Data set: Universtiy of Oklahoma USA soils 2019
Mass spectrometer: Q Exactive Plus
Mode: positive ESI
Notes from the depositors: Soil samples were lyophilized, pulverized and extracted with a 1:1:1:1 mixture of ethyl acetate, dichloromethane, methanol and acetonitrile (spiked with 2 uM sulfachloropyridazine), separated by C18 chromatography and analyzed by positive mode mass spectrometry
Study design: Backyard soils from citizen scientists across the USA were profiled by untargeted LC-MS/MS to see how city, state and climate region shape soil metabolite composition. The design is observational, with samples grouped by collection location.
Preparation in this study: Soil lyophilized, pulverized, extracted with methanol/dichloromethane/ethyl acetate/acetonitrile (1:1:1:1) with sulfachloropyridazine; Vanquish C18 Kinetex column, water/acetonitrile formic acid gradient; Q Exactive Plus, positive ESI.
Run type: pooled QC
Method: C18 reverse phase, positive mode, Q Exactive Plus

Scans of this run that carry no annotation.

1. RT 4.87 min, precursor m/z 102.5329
MZ|Abund
56.9655|1.00
70.0131|0.11
79.0183|0.41
84.9789|0.01
85.9666|0.01
88.0236|0.20

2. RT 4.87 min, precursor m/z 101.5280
MZ|Abund
56.9655|1.00
59.0610|0.02
61.0077|0.01
70.0131|0.18
79.0183|0.53
88.0235|0.16
97.9916|0.01

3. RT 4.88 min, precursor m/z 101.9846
MZ|Abund
56.9655|1.00
70.0131|0.13
79.0184|0.51
88.0235|0.26

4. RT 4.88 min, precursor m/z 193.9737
MZ|Abund
58.0658|0.28
59.0736|0.01
107.0494|0.19
135.0440|1.00
152.9474|0.02
170.9574|0.02
176.0707|0.01

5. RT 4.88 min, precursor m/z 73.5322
MZ|Abund
50.8479|0.06
56.0502|1.00
57.0342|0.49

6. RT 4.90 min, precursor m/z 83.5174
MZ|Abund
50.5784|0.17
56.0502|1.00

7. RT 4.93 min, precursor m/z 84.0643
MZ|Abund
56.0502|1.00
67.0550|0.02

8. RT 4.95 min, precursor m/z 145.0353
MZ|Abund
60.9872|0.04
62.9296|0.02
78.9976|0.06
84.9602|0.02
97.0079|0.10
99.0036|0.01
104.0088|0.03
121.9662|0.06
122.0193|1.00
140.0300|0.02
145.0351|0.13

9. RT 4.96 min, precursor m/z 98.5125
MZ|Abund
56.9655|1.00
57.0454|0.01
70.0657|0.03

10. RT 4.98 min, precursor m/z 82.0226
MZ|Abund
54.9059|0.03
56.9655|1.00
72.0715|0.04
78.0567|0.03

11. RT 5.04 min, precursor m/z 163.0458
MZ|Abund
80.9455|0.06
84.9603|0.05
98.9560|0.02
105.0340|0.04
116.9663|0.11
122.0192|0.06
138.0340|0.07
139.9821|0.20
140.0297|1.00
163.0456|0.63

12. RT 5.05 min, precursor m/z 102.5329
MZ|Abund
56.9655|1.00
70.0131|0.16
72.9582|0.01
79.0184|0.45
88.0235|0.24
